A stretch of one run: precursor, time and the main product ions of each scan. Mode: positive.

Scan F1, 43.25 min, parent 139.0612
116.9720 100
139.0613 53
69.0455 50
115.9643 26
57.9357 22
111.0666 5
98.9618 5
121.0400 3
121.0508 2
112.0507 2
133.9741 2
121.0281 2

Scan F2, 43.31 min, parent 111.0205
97.0100 100
88.0048 45
106.0151 22
111.0209 5
78.9950 4
78.9999 2
69.0706 2
57.9357 2

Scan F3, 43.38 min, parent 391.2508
149.0233 100
148.9906 22
71.0863 17
167.0000 16
57.0709 15
167.0341 7
92.0138 6
130.9799 5
330.7342 3
367.2449 3
92.0088 3
57.0730 2
81.0332 2

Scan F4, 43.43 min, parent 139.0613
116.9721 100
139.0613 63
69.0455 46
57.9358 29
115.9643 22
111.0664 8
98.9617 5
133.9742 4
121.0399 4
112.0510 3
81.0704 2
84.9140 2
93.9568 2

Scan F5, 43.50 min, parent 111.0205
97.0100 100
88.0048 48
106.0152 19
111.0207 8
78.9950 4
78.9999 2
57.9357 2
69.0706 1

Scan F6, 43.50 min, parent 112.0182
98.0077 100
89.0025 41
107.0129 19
97.0099 6
88.0048 4
106.9630 2
89.8703 1
59.9313 1
50.9323 1

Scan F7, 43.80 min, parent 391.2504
149.0231 100
148.9902 28
71.0863 17
57.0707 13
167.0009 12
167.0344 10
347.3662 4
279.1250 4
228.0985 3

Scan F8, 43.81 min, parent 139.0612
116.9721 100
139.0612 69
69.0455 55
115.9642 30
57.9357 26
111.0665 8
98.9617 5
121.0397 4
121.0509 3
112.0509 3
92.0113 3
121.1010 3
97.0652 2

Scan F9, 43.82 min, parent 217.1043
217.1042 100
92.0131 15
92.0080 8
109.0290 7

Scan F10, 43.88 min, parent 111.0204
97.0099 100
88.0047 48
106.0151 20
111.0208 7
78.9949 4
78.9997 4
69.0704 1
102.9568 1

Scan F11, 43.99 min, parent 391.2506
149.0232 100
148.9905 27
167.0002 20
71.0862 17
57.0707 13
167.0339 9
130.9799 6
296.9309 4
56.9482 3

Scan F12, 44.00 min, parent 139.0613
116.9721 100
139.0613 74
69.0455 63
57.9357 29
115.9644 27
111.0667 9
112.0508 5
121.0397 4
121.0512 4
98.9618 3
133.9742 3
75.9458 2
60.9631 2

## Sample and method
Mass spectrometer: Q Exactive
Study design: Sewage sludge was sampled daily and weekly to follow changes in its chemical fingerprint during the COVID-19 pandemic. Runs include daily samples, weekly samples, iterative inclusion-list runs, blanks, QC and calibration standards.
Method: iterative inclusion list acquisition
Run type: blank
Data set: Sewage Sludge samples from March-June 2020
